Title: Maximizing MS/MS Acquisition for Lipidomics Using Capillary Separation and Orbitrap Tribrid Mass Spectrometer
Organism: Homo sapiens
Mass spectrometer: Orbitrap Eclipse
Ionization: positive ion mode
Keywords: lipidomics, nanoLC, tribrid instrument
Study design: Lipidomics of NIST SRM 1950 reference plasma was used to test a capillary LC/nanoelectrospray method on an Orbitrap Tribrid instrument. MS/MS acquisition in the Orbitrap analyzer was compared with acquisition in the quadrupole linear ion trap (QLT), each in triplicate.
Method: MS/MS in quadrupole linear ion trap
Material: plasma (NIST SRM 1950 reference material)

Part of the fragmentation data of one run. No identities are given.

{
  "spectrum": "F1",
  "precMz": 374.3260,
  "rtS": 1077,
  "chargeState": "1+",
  "mz_values": [56.9761, 66.9711, 69.0500, 71.0530, 81.1140, 83.1150, 85.0041, 95.1281, 97.0810, 107.0240, 109.0630, 111.0930, 121.0910, 123.1131, 125.0760, 135.1190, 137.1470, 149.1151, 151.1100, 163.1261, 165.1440, 177.1560, 191.0681, 247.2760, 265.2260, 297.2720, 339.2520, 374.3220],
  "intensity_values": [14, 8, 18, 13, 21, 25, 9, 26, 31, 8, 22, 20, 27, 13, 10, 31, 7, 23, 11, 16, 11, 9, 10, 81, 100, 29, 60, 30]
}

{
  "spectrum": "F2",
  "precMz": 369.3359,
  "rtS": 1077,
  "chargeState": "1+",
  "mz_values": [57.0040, 66.9240, 69.0721, 71.0620, 72.9190, 81.0711, 83.0281, 85.0960, 91.0021, 95.0560, 102.1130, 111.0950, 137.1180, 149.0831, 167.0500, 169.0681, 224.9881, 226.9841, 257.0941, 281.0530, 283.0870, 285.2130, 299.0700, 312.2160, 313.1601, 327.0280, 351.3060, 355.8091],
  "intensity_values": [11, 2, 7, 3, 6, 7, 10, 4, 8, 12, 5, 4, 3, 100, 81, 2, 9, 3, 5, 20, 6, 2, 98, 9, 8, 37, 8, 3]
}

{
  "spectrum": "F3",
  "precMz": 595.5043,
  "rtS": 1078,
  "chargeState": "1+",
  "mz_values": [64.9031, 81.0560, 95.0320, 96.9730, 123.0620, 125.0631, 135.1781, 177.1150, 184.0800, 185.0481, 210.1920, 226.1991, 227.2390, 279.1320, 339.0990, 350.1341, 419.3000, 420.3780, 437.3630, 437.7050, 447.2960, 465.2030, 509.2480, 510.2970, 523.4741, 559.6730, 577.2500, 577.6360],
  "intensity_values": [13, 3, 4, 2, 3, 2, 2, 2, 11, 4, 100, 4, 19, 2, 3, 2, 3, 3, 3, 3, 5, 3, 2, 2, 2, 2, 5, 6]
}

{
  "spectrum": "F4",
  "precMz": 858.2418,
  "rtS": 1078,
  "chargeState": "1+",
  "mz_values": [111.0690, 184.0940, 193.0370, 201.1590, 262.0981, 281.1890, 291.2411, 294.1850, 328.3470, 354.6980, 359.1770, 384.0370, 411.0520, 419.1240, 450.1611, 534.8461, 562.2211, 571.8610, 599.3030, 600.2101, 612.9390, 668.0851, 684.1180, 728.0450, 772.1400, 802.5530, 812.1050, 840.1611],
  "intensity_values": [10, 100, 7, 13, 15, 21, 17, 7, 9, 8, 8, 14, 8, 8, 9, 9, 7, 19, 16, 8, 9, 17, 17, 9, 9, 8, 10, 14]
}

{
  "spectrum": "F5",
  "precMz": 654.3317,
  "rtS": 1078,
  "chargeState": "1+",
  "mz_values": [183.9270, 227.1790, 243.0671, 285.0421, 337.0160, 348.3300, 393.0211, 427.8530, 469.2021, 484.9840, 525.0790, 525.3970, 525.8231, 537.2491, 565.7710, 581.2960, 581.8851, 594.2720, 636.4180, 636.9460, 637.4040, 654.3411],
  "intensity_values": [4, 3, 2, 2, 2, 2, 4, 2, 3, 2, 11, 12, 3, 3, 3, 100, 3, 6, 6, 3, 77, 22]
}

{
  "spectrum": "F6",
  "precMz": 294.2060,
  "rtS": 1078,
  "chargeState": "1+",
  "mz_values": [54.9391, 57.0350, 68.9890, 70.9390, 81.0361, 83.0791, 84.0780, 93.1301, 101.0731, 109.0331, 123.0510, 124.0380, 149.0970, 153.1180, 157.0330, 161.0240, 165.1310, 171.0791, 175.1111, 179.1010, 181.9340, 193.0390, 203.0851, 221.1870, 238.0840, 248.1740, 252.1691, 277.3100],
  "intensity_values": [5, 30, 5, 4, 5, 6, 5, 4, 10, 5, 9, 5, 6, 4, 12, 34, 17, 8, 4, 5, 5, 5, 32, 100, 9, 7, 4, 5]
}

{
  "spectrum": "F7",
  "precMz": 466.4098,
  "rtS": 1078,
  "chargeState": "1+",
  "mz_values": [84.0580, 89.0160, 133.1360, 155.0800, 223.0900, 239.1210, 294.2831, 312.3110, 312.8151, 359.0370, 360.0000, 360.9680, 361.3160, 392.3080, 431.0490, 448.3800, 449.1700],
  "intensity_values": [2, 7, 5, 4, 3, 2, 100, 50, 2, 2, 2, 6, 4, 10, 15, 28, 2]
}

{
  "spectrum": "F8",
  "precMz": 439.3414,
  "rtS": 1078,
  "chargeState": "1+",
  "mz_values": [57.0500, 66.9881, 69.0200, 71.0910, 81.1161, 83.0730, 85.0410, 95.1271, 97.0161, 99.1210, 109.1111, 113.0020, 125.0621, 127.0560, 137.0221, 145.0120, 165.0600, 196.9950, 215.1511, 299.2490, 327.1781, 339.1920, 379.3070, 383.2041, 393.2650, 403.3270, 421.2530, 421.7050],
  "intensity_values": [35, 32, 11, 28, 100, 21, 31, 53, 16, 12, 32, 10, 7, 8, 10, 6, 7, 9, 6, 21, 6, 9, 90, 7, 7, 11, 20, 7]
}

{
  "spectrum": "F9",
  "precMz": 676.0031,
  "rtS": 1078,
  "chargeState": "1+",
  "mz_values": [95.1100, 137.1750, 180.1131, 184.1910, 193.9730, 198.0910, 356.7251, 370.6501, 382.7650, 383.8600, 398.8130, 399.4001, 399.8340, 425.7980, 426.2030, 439.7940, 441.1170, 467.9980, 468.5291, 482.6800, 483.0210, 509.9140, 524.7900, 525.0931, 551.9451, 583.9581, 630.0161, 633.8851],
  "intensity_values": [11, 8, 13, 16, 6, 12, 15, 8, 13, 31, 16, 15, 11, 45, 11, 8, 6, 26, 7, 11, 14, 50, 15, 16, 100, 16, 6, 7]
}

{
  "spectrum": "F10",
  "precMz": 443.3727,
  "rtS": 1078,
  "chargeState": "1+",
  "mz_values": [57.0210, 68.9621, 72.9020, 91.0881, 95.0591, 98.9921, 109.0611, 119.1460, 121.0691, 123.0561, 137.1350, 138.9940, 149.0590, 165.0611, 167.0620, 185.1371, 201.1571, 203.0560, 221.0670, 239.0580, 281.1870, 284.9650, 299.0540, 331.0740, 341.1770, 354.9221, 387.2031, 425.2630],
  "intensity_values": [15, 19, 8, 12, 8, 5, 8, 10, 6, 6, 5, 8, 27, 7, 19, 15, 9, 39, 50, 79, 7, 13, 20, 24, 5, 6, 100, 12]
}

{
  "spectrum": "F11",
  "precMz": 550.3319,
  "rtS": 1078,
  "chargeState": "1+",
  "mz_values": [61.9571, 104.0960, 221.1301, 222.0531, 225.0000, 226.0311, 239.0660, 240.0670, 296.1971, 300.0360, 314.3470, 315.3130, 370.1891, 491.4320, 492.3470],
  "intensity_values": [2, 4, 4, 2, 3, 2, 6, 4, 2, 3, 36, 100, 3, 3, 6]
}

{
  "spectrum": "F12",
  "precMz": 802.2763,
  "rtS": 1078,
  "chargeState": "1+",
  "mz_values": [81.0931, 83.0910, 85.0600, 95.0370, 97.0990, 109.0820, 112.0700, 123.1591, 126.1330, 182.2370, 196.1891, 198.1400, 224.1630, 226.1740, 240.1760, 242.0420, 245.1190, 263.2920, 268.1631, 278.1370, 280.3401, 281.3070, 282.2310, 284.2891, 288.2480, 306.3300, 324.2440, 784.2910],
  "intensity_values": [4, 5, 6, 13, 3, 6, 5, 5, 5, 5, 23, 13, 7, 5, 14, 19, 4, 9, 6, 3, 100, 24, 5, 4, 6, 47, 49, 5]
}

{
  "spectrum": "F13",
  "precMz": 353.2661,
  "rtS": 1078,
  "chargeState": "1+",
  "mz_values": [54.9870, 56.9360, 68.9911, 71.0420, 81.0350, 83.0380, 85.0860, 95.0510, 97.0530, 99.0051, 99.9620, 109.0420, 111.0971, 121.0740, 125.1361, 135.1370, 137.0581, 173.0641, 185.0651, 241.1130, 279.1851, 289.1481, 293.1171, 297.1100, 311.2530, 325.1830, 335.1530, 353.2621],
  "intensity_values": [2, 10, 11, 6, 11, 12, 5, 12, 13, 9, 3, 8, 6, 3, 3, 5, 2, 2, 2, 6, 3, 2, 4, 10, 2, 3, 7, 100]
}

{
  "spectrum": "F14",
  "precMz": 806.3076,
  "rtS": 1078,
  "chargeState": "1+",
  "mz_values": [81.0730, 83.0900, 85.0121, 86.0480, 95.0690, 97.1050, 98.0360, 109.0960, 123.0060, 137.0140, 146.9320, 154.0321, 182.2110, 184.0471, 266.3240, 283.1461, 284.1620, 292.1740, 310.2320, 325.1700, 490.2570, 522.1950, 533.9880, 543.5990, 670.1270, 674.1661, 770.4321, 788.2990],
  "intensity_values": [23, 18, 6, 5, 11, 28, 7, 23, 12, 9, 6, 10, 5, 100, 42, 9, 25, 36, 76, 6, 5, 6, 15, 5, 5, 6, 9, 15]
}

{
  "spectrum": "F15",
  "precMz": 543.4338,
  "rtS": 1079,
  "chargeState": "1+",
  "mz_values": [81.0291, 102.0591, 104.1021, 123.0321, 124.0230, 125.0670, 283.2940, 284.3000, 285.3390, 286.2320, 300.3690, 301.3170, 303.2671, 340.3740, 341.3340, 342.3200, 343.3420, 368.3440, 369.3790, 441.3670, 484.2170],
  "intensity_values": [3, 4, 3, 21, 19, 4, 5, 11, 12, 7, 2, 3, 2, 27, 100, 95, 90, 4, 5, 3, 2]
}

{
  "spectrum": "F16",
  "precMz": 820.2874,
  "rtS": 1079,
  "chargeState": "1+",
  "mz_values": [81.0311, 83.0571, 95.0500, 97.0450, 98.0581, 109.1151, 111.1350, 123.0611, 126.0851, 134.9960, 140.1120, 154.0981, 168.1220, 180.1690, 182.1430, 183.8310, 184.1460, 208.1381, 224.0660, 236.0370, 250.2070, 254.1740, 264.1671, 268.2150, 281.2610, 282.1900, 324.2710, 325.2281],
  "intensity_values": [65, 53, 100, 57, 31, 50, 17, 33, 30, 16, 27, 30, 23, 15, 18, 13, 22, 12, 29, 10, 17, 27, 68, 33, 14, 89, 14, 21]
}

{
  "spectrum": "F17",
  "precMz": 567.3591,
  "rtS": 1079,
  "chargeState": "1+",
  "mz_values": [104.0960, 184.0650, 314.3200, 315.2640, 509.2501, 515.3760, 533.5540, 550.2791, 551.3431],
  "intensity_values": [4, 6, 37, 100, 3, 4, 3, 3, 62]
}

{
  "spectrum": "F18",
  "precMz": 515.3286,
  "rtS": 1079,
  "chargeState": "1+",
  "mz_values": [111.1040, 119.1460, 123.1120, 202.0681, 203.0110, 221.0211, 225.0580, 239.0990, 284.8010, 313.8570, 314.2981, 327.1870, 349.0531, 385.2660, 386.2490, 387.1501, 404.2231, 405.1930, 442.2150, 443.2900, 457.2801, 460.2680, 461.2680, 461.8300, 470.3960, 499.4001, 500.3191],
  "intensity_values": [2, 2, 4, 4, 3, 4, 5, 6, 4, 2, 33, 2, 5, 2, 3, 7, 8, 26, 8, 48, 3, 30, 100, 8, 3, 19, 8]
}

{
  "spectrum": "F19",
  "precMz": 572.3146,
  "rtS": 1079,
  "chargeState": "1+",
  "mz_values": [66.9201, 84.9330, 95.1240, 113.0880, 184.0010, 187.0471, 239.2460, 299.1161, 425.3311, 425.9231, 439.3330],
  "intensity_values": [10, 5, 6, 9, 4, 2, 4, 45, 100, 2, 4]
}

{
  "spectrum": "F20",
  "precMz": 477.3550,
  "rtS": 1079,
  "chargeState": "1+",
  "mz_values": [72.9770, 90.9640, 95.1300, 148.9910, 149.9931, 167.0101, 167.9980, 221.0870, 222.0220, 225.0420, 225.9641, 227.0270, 239.0600, 240.0370, 295.0950, 296.1530, 299.0310, 299.9920, 313.0900, 314.2420, 340.1711, 355.9651, 369.0941, 370.1100, 382.2870, 417.4380, 441.3760, 459.4060],
  "intensity_values": [13, 11, 13, 54, 22, 43, 24, 48, 35, 55, 59, 13, 68, 66, 38, 73, 44, 69, 12, 13, 12, 16, 22, 100, 69, 18, 17, 45]
}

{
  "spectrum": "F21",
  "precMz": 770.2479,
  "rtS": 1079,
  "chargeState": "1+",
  "mz_values": [81.1171, 83.0471, 95.0541, 109.0780, 110.9720, 118.9040, 184.0930, 205.1431, 249.1561, 267.0791, 292.2411, 310.3690, 412.1310, 426.9531, 449.0641, 451.3060, 473.3350, 489.9230, 492.2961, 501.2500, 534.0910, 537.0840, 542.4060, 577.8480, 595.4150, 619.2040, 629.5140, 709.8431],
  "intensity_values": [9, 13, 39, 18, 11, 13, 100, 8, 15, 18, 11, 24, 9, 7, 10, 8, 9, 24, 9, 7, 12, 8, 9, 9, 9, 10, 7, 11]
}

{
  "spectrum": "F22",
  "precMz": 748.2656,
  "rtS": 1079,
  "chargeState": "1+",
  "mz_values": [82.9910, 95.0200, 97.9400, 110.9770, 123.0751, 141.1650, 168.0971, 169.0730, 184.0800, 189.0830, 196.0130, 210.0451, 213.0030, 224.2801, 236.2621, 238.2381, 251.9060, 252.2581, 253.2130, 416.0251, 426.8530, 533.9440, 559.5621, 567.5721, 603.4841, 689.3911, 721.2330, 731.3361],
  "intensity_values": [8, 14, 13, 11, 13, 11, 7, 7, 28, 9, 9, 8, 7, 9, 7, 9, 18, 41, 100, 10, 7, 10, 7, 7, 7, 7, 7, 15]
}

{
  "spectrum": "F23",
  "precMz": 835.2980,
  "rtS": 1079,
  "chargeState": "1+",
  "mz_values": [74.0600, 81.0770, 83.1200, 95.0510, 96.9960, 109.0611, 123.0040, 135.0841, 137.0671, 162.9251, 183.8900, 223.9540, 241.1451, 265.1320, 306.2150, 308.3160, 345.0450, 354.9641, 356.0340, 356.9211, 361.1090, 399.9471, 423.3580, 426.7171, 479.3760, 595.0870, 596.9210, 616.9610],
  "intensity_values": [17, 43, 15, 52, 48, 70, 44, 16, 33, 30, 33, 17, 100, 15, 18, 35, 17, 28, 16, 31, 21, 16, 18, 15, 25, 19, 17, 16]
}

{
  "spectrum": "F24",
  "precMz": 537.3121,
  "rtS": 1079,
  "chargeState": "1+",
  "mz_values": [60.0170, 72.9950, 102.1171, 104.1411, 105.0531, 125.0070, 149.1260, 167.0301, 167.9930, 182.0601, 184.0320, 223.0010, 258.0650, 281.1230, 283.0010, 298.9530, 300.0780, 301.0481, 347.2550, 355.2501, 361.0640, 417.0410, 503.3380, 504.9951, 520.3900],
  "intensity_values": [2, 2, 4, 91, 3, 2, 6, 3, 3, 3, 100, 2, 3, 2, 3, 15, 3, 19, 2, 4, 3, 7, 3, 2, 23]
}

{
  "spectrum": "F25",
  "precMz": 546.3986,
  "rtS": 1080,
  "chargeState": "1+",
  "mz_values": [86.1130, 95.1100, 104.1131, 117.0540, 121.1330, 133.0390, 147.0390, 159.0891, 184.0390, 291.3190, 293.2520, 341.3361, 409.3160, 409.9141, 487.2931, 487.8621, 528.4720],
  "intensity_values": [11, 2, 76, 2, 2, 3, 10, 83, 24, 3, 7, 6, 73, 3, 100, 3, 3]
}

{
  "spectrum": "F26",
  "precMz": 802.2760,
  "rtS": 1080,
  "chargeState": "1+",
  "mz_values": [69.0950, 83.9921, 85.0410, 95.1121, 97.0481, 112.0051, 121.0750, 126.0560, 135.0881, 148.9710, 163.1341, 168.1850, 182.0730, 184.1470, 201.0360, 226.1241, 247.2480, 264.1530, 265.2280, 280.2161, 281.3100, 282.3021, 290.2661, 308.3400, 313.1890, 401.2590, 489.9871, 786.6690],
  "intensity_values": [3, 4, 4, 19, 5, 3, 7, 4, 6, 3, 4, 3, 5, 7, 5, 9, 8, 8, 17, 4, 6, 100, 15, 63, 3, 5, 5, 4]
}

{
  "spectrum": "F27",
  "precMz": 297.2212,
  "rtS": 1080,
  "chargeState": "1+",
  "mz_values": [55.0121, 56.9641, 67.0421, 69.0741, 71.0301, 83.0640, 85.0451, 95.1161, 97.0721, 107.0760, 109.0991, 111.1161, 121.1111, 123.0960, 125.1010, 133.0780, 135.1440, 139.0370, 149.0690, 163.0571, 177.1530, 191.2320, 225.0410, 227.0740, 241.1100, 247.2650, 265.2860, 283.0131],
  "intensity_values": [44, 76, 24, 91, 47, 81, 28, 80, 100, 40, 46, 56, 68, 22, 26, 76, 76, 20, 50, 37, 21, 15, 15, 38, 29, 66, 39, 14]
}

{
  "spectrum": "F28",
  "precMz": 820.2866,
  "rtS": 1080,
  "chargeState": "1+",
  "mz_values": [80.9520, 84.1161, 95.1040, 96.1300, 98.1191, 109.0660, 113.0210, 121.0720, 140.0580, 149.1291, 154.1030, 155.1570, 168.2040, 184.0730, 194.9850, 225.2661, 238.0751, 239.2110, 252.2590, 253.1171, 265.2281, 282.2400, 283.1291, 308.2111, 325.2401, 326.2161, 482.8080, 623.3480],
  "intensity_values": [65, 36, 100, 39, 86, 59, 23, 45, 59, 30, 47, 29, 39, 33, 32, 39, 57, 34, 33, 45, 49, 47, 44, 34, 23, 25, 25, 23]
}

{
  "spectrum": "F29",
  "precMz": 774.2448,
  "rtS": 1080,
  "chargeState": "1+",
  "mz_values": [71.0380, 81.0790, 83.0030, 95.0980, 123.0930, 137.9740, 140.0420, 149.0560, 184.0880, 217.1261, 221.0100, 225.1421, 234.2720, 235.1410, 238.9170, 252.2370, 271.1601, 278.1410, 296.0890, 299.0790, 341.1750, 424.7470, 482.0150, 508.9150, 525.0320, 577.0701, 714.1520, 756.1450],
  "intensity_values": [9, 14, 11, 8, 10, 8, 7, 8, 63, 8, 9, 9, 12, 14, 8, 100, 7, 43, 8, 7, 9, 14, 7, 11, 8, 8, 8, 11]
}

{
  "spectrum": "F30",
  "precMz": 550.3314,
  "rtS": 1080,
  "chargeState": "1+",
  "mz_values": [73.0750, 104.1261, 149.0051, 167.0490, 184.0331, 221.1340, 222.1280, 223.1040, 224.9900, 225.9861, 227.0421, 239.0500, 240.1430, 241.0350, 295.1620, 297.0510, 298.9760, 299.9060, 300.9920, 314.3040, 315.3590, 316.3230, 354.9711, 369.1130, 371.1350, 492.3141, 493.4010, 534.4681],
  "intensity_values": [11, 65, 31, 25, 36, 58, 20, 44, 42, 23, 29, 81, 43, 60, 23, 34, 20, 14, 30, 28, 63, 100, 14, 14, 36, 15, 73, 18]
}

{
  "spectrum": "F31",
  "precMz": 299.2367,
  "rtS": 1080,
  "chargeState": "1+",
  "mz_values": [54.9830, 56.9701, 67.0020, 68.9851, 80.9451, 83.0681, 85.0250, 95.0430, 97.0910, 109.1100, 111.1431, 121.1060, 123.0830, 133.0381, 137.1140, 147.0010, 155.0740, 159.1190, 161.0571, 173.0450, 175.1640, 187.0750, 215.1611, 229.0811, 243.0771, 253.1591, 281.1151, 283.0551],
  "intensity_values": [19, 61, 52, 47, 34, 46, 40, 51, 37, 36, 22, 14, 30, 17, 20, 16, 17, 15, 14, 15, 13, 16, 18, 19, 44, 32, 100, 27]
}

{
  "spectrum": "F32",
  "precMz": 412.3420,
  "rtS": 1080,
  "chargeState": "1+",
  "mz_values": [56.9900, 57.8960, 62.0090, 71.0470, 81.0331, 83.0160, 84.1020, 102.1160, 123.0520, 140.0410, 145.0720, 156.1171, 174.0311, 184.0851, 202.0630, 283.3300, 300.3191, 312.2761, 312.9600, 324.2100, 325.2440, 326.1090, 340.3620, 341.1210, 356.2440, 366.2530, 385.1750, 394.2930],
  "intensity_values": [6, 2, 2, 4, 10, 3, 4, 4, 22, 7, 3, 10, 51, 13, 41, 41, 4, 100, 6, 11, 4, 4, 42, 7, 4, 5, 3, 4]
}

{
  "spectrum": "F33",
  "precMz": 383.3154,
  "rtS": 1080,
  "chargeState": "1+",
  "mz_values": [57.0041, 67.0470, 69.0280, 71.0140, 80.9821, 83.0240, 85.0621, 95.0550, 97.0850, 109.1130, 111.1220, 121.0390, 123.0691, 133.0870, 135.1190, 137.0921, 147.0791, 155.0320, 213.0381, 245.2610, 253.1800, 273.1270, 291.1300, 323.0810, 325.1581, 327.2001, 355.1151, 365.2921],
  "intensity_values": [73, 32, 52, 41, 72, 55, 27, 100, 70, 63, 29, 48, 52, 30, 59, 52, 26, 28, 26, 34, 27, 44, 25, 30, 28, 68, 25, 92]
}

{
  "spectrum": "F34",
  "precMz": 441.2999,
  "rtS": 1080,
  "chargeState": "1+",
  "mz_values": [57.0230, 69.0030, 71.0230, 80.9940, 82.9960, 95.0351, 97.0380, 99.0731, 109.1000, 111.0110, 127.1080, 135.1090, 139.0520, 149.1270, 153.0360, 159.0560, 181.0571, 199.1940, 203.1260, 233.0960, 265.2240, 329.0690, 339.2880, 341.2931, 352.1310, 367.2400, 381.2700, 385.2810],
  "intensity_values": [14, 11, 8, 16, 14, 18, 13, 66, 13, 15, 11, 12, 8, 9, 10, 44, 67, 15, 18, 8, 17, 10, 8, 19, 21, 10, 50, 100]
}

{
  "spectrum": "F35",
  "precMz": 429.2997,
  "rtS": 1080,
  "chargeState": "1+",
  "mz_values": [57.0041, 71.0601, 73.0320, 91.0400, 99.0840, 119.1230, 133.1171, 139.1100, 140.1320, 149.0690, 167.0210, 185.1930, 186.0740, 187.0590, 203.1040, 204.1610, 205.0701, 207.0660, 225.1130, 299.1990, 311.2701, 317.0330, 340.8590, 341.2190, 355.2321, 358.9950, 373.1761, 429.2961],
  "intensity_values": [5, 4, 13, 9, 3, 3, 4, 7, 4, 9, 8, 6, 4, 4, 14, 18, 10, 3, 4, 13, 13, 6, 4, 4, 100, 48, 9, 37]
}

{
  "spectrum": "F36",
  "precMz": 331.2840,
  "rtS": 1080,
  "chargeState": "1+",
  "mz_values": [55.0391, 56.9691, 67.0590, 69.0630, 71.0510, 81.0610, 83.0681, 85.0620, 90.9780, 95.0620, 97.1230, 99.0640, 107.9850, 109.1040, 117.0031, 121.0211, 123.0871, 135.0220, 146.9791, 149.0750, 161.0910, 163.0880, 177.0670, 187.0380, 257.0690, 270.9880, 275.0450, 313.1931],
  "intensity_values": [11, 75, 12, 25, 52, 31, 23, 49, 10, 54, 16, 100, 31, 43, 10, 21, 15, 13, 11, 18, 14, 12, 10, 10, 10, 19, 48, 40]
}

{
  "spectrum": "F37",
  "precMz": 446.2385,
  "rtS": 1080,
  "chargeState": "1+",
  "mz_values": [57.0010, 71.0500, 73.0080, 74.0190, 81.0780, 91.0120, 99.0540, 102.0920, 119.1450, 123.1640, 149.0720, 149.9500, 184.1460, 185.0321, 202.0290, 203.0390, 204.0880, 205.0430, 225.1060, 234.1460, 285.0230, 334.7340, 335.2081, 342.0460, 359.0020, 360.0100, 390.4480, 446.2371],
  "intensity_values": [12, 11, 29, 10, 14, 32, 100, 22, 11, 22, 20, 12, 10, 19, 17, 38, 37, 20, 11, 9, 22, 11, 17, 29, 38, 100, 28, 98]
}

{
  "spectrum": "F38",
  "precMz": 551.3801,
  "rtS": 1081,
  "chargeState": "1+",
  "mz_values": [86.0880, 104.0971, 146.9890, 149.0310, 150.0750, 167.0040, 183.9750, 221.1100, 222.1210, 224.9951, 225.9711, 226.9511, 239.0610, 240.0270, 295.1161, 296.1420, 299.1130, 300.0140, 313.0050, 314.2780, 315.2931, 346.3760, 355.9391, 369.0500, 370.1721, 491.3560, 492.3240, 515.3810],
  "intensity_values": [4, 35, 5, 10, 3, 7, 4, 19, 19, 14, 8, 3, 31, 21, 11, 10, 10, 10, 2, 41, 100, 3, 3, 4, 13, 6, 60, 3]
}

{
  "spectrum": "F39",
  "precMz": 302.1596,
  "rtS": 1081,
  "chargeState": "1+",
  "mz_values": [54.9591, 57.0010, 61.9660, 69.0821, 71.0541, 80.9470, 83.0581, 85.1031, 93.0830, 95.0491, 97.0290, 99.0370, 105.0690, 106.9471, 109.0590, 123.0090, 132.9850, 137.0500, 141.1261, 144.9551, 161.9490, 163.0620, 173.0210, 202.0130, 213.2160, 246.1720, 249.1410, 284.2940],
  "intensity_values": [7, 9, 3, 5, 3, 5, 2, 3, 3, 7, 2, 100, 3, 3, 2, 9, 2, 3, 6, 3, 3, 7, 2, 9, 15, 2, 2, 3]
}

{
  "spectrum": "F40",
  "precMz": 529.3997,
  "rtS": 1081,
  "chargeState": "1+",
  "mz_values": [86.0711, 184.1021, 258.1040, 346.3740, 511.4320],
  "intensity_values": [5, 100, 3, 3, 18]
}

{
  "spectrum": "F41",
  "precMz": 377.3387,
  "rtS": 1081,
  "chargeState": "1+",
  "mz_values": [56.9160, 67.0540, 71.0930, 81.0200, 83.0790, 85.0161, 89.0910, 95.1030, 97.0920, 107.1111, 109.0801, 111.0270, 121.0630, 123.0840, 125.0310, 135.0890, 137.1401, 149.0750, 163.1120, 221.1620, 234.0490, 247.1991, 261.1951, 317.0870, 321.0830, 335.1511, 341.1430, 359.1190],
  "intensity_values": [39, 21, 34, 65, 21, 18, 13, 62, 18, 12, 32, 8, 14, 29, 8, 12, 16, 28, 13, 7, 8, 8, 9, 10, 14, 100, 7, 20]
}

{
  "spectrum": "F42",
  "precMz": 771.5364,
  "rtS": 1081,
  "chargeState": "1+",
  "mz_values": [81.0270, 102.0530, 123.1021, 124.0121, 149.0800, 167.0070, 184.0470, 221.0110, 224.9670, 239.0480, 283.1950, 284.2461, 294.1590, 295.1651, 299.1421, 308.2480, 340.3560, 341.3061, 366.4160, 367.3401, 369.2440],
  "intensity_values": [2, 4, 9, 2, 3, 3, 13, 6, 5, 9, 4, 7, 3, 3, 4, 3, 85, 100, 3, 4, 3]
}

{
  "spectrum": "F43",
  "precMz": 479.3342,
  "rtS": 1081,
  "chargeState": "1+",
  "mz_values": [133.1190, 149.0180, 164.9951, 166.9650, 169.1100, 177.0700, 184.0540, 221.0860, 223.0771, 225.1140, 227.0000, 239.0600, 241.1140, 283.2040, 295.1281, 297.2690, 299.0080, 301.0260, 337.3460, 371.1711],
  "intensity_values": [9, 5, 6, 4, 2, 24, 9, 5, 5, 7, 4, 6, 72, 3, 3, 100, 4, 5, 3, 7]
}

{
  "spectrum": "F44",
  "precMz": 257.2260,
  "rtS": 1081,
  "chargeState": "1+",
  "mz_values": [54.9501, 56.9711, 69.0411, 71.0930, 81.0380, 93.0231, 95.0600, 97.1250, 105.0311, 107.1040, 108.0260, 109.0731, 119.0510, 121.1580, 123.0811, 131.1201, 133.0410, 136.0370, 145.1650, 147.0550, 159.1060, 173.0580, 175.0410, 183.1471, 187.0970, 201.1380, 239.0750, 257.2291],
  "intensity_values": [9, 30, 12, 8, 10, 5, 14, 5, 9, 6, 13, 9, 10, 6, 6, 6, 21, 6, 8, 14, 10, 14, 5, 5, 11, 23, 7, 100]
}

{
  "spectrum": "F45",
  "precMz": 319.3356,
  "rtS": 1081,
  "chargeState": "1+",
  "mz_values": [54.9340, 56.9661, 66.9970, 68.9601, 71.0320, 81.1011, 83.0000, 85.0010, 89.0810, 97.0680, 107.0890, 109.0430, 111.0970, 121.0930, 123.0791, 125.0701, 135.1370, 137.1541, 148.9510, 151.0820, 175.0600, 179.0130, 221.2350, 249.2151, 258.9960, 263.1110, 283.1230, 301.0630],
  "intensity_values": [12, 23, 16, 20, 16, 100, 18, 9, 6, 17, 9, 35, 8, 18, 19, 6, 11, 6, 6, 7, 6, 6, 8, 8, 6, 20, 6, 17]
}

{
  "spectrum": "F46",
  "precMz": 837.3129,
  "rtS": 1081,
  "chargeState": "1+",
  "mz_values": [81.0750, 82.9770, 84.9160, 86.0330, 95.1331, 96.9510, 109.0381, 111.0751, 123.0090, 164.9700, 181.1250, 182.0941, 184.1090, 210.1800, 224.1291, 240.1730, 280.2850, 306.2220, 357.0550, 432.0280, 436.4190, 478.2330, 523.2770, 534.9930, 565.2110, 619.2210, 656.9921, 735.5290],
  "intensity_values": [58, 18, 14, 19, 49, 21, 54, 12, 12, 13, 14, 17, 100, 18, 16, 49, 15, 22, 13, 11, 14, 17, 16, 13, 12, 19, 15, 16]
}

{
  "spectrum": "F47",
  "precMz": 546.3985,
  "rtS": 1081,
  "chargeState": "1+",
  "mz_values": [81.0060, 86.1150, 87.0520, 88.9491, 95.0861, 105.1431, 119.0561, 123.1620, 133.0210, 146.8640, 159.0060, 160.0980, 184.0211, 184.9650, 342.2560, 362.1700, 410.3990, 410.8950, 417.1880, 418.1691, 459.4820, 473.2950, 474.2321, 487.3450, 488.3521, 529.1680, 529.5161, 530.2120],
  "intensity_values": [4, 8, 4, 4, 4, 23, 8, 4, 4, 7, 25, 6, 20, 5, 8, 4, 23, 4, 3, 5, 5, 4, 3, 20, 100, 6, 15, 4]
}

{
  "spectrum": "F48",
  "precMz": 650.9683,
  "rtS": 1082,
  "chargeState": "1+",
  "mz_values": [73.0270, 354.6940, 355.1851, 382.7200, 398.9450, 424.8780, 433.4401, 439.6910, 440.0160, 454.0090, 465.3851, 466.8040, 467.3120, 480.9920, 481.6630, 483.0420, 508.8420, 509.3810, 512.8350, 523.2250, 523.8221, 532.4561, 549.0891, 550.9550, 555.9790, 583.0610, 583.3740, 633.1041],
  "intensity_values": [9, 14, 10, 44, 11, 36, 7, 10, 15, 8, 11, 58, 10, 14, 12, 23, 63, 13, 13, 7, 27, 9, 9, 100, 14, 12, 14, 16]
}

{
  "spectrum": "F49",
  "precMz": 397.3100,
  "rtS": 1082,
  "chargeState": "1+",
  "mz_values": [56.9581, 59.0140, 66.9910, 69.0250, 70.9830, 81.0230, 83.1021, 85.0251, 95.0720, 96.9870, 109.0631, 111.0530, 114.9860, 119.0040, 121.0940, 123.1080, 133.0850, 149.0390, 151.0130, 179.0950, 229.1070, 265.2310, 285.1760, 337.2100, 341.2690, 361.2250, 379.2450, 397.3130],
  "intensity_values": [20, 6, 5, 10, 6, 8, 9, 8, 10, 6, 8, 8, 4, 12, 8, 4, 7, 4, 4, 5, 4, 4, 13, 4, 27, 6, 9, 100]
}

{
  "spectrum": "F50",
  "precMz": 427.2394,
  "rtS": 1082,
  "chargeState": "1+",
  "mz_values": [57.0480, 97.1251, 121.0981, 139.1790, 149.0810, 157.1431, 167.1070, 185.1320, 203.0520],
  "intensity_values": [10, 3, 12, 29, 3, 3, 3, 27, 100]
}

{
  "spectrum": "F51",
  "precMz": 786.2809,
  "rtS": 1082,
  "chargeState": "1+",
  "mz_values": [80.9940, 83.1070, 87.0120, 93.0141, 95.0980, 101.9651, 109.0870, 113.0420, 123.0880, 127.1700, 128.0950, 140.1050, 166.0420, 168.1120, 182.2000, 184.0320, 185.1040, 185.9520, 266.2870, 267.2680, 271.1641, 291.2431, 308.2250, 309.1030, 340.2601, 557.1040, 697.1561, 769.2321],
  "intensity_values": [9, 5, 4, 6, 6, 5, 11, 6, 7, 4, 5, 6, 5, 5, 6, 100, 13, 9, 5, 8, 4, 19, 33, 28, 6, 5, 5, 7]
}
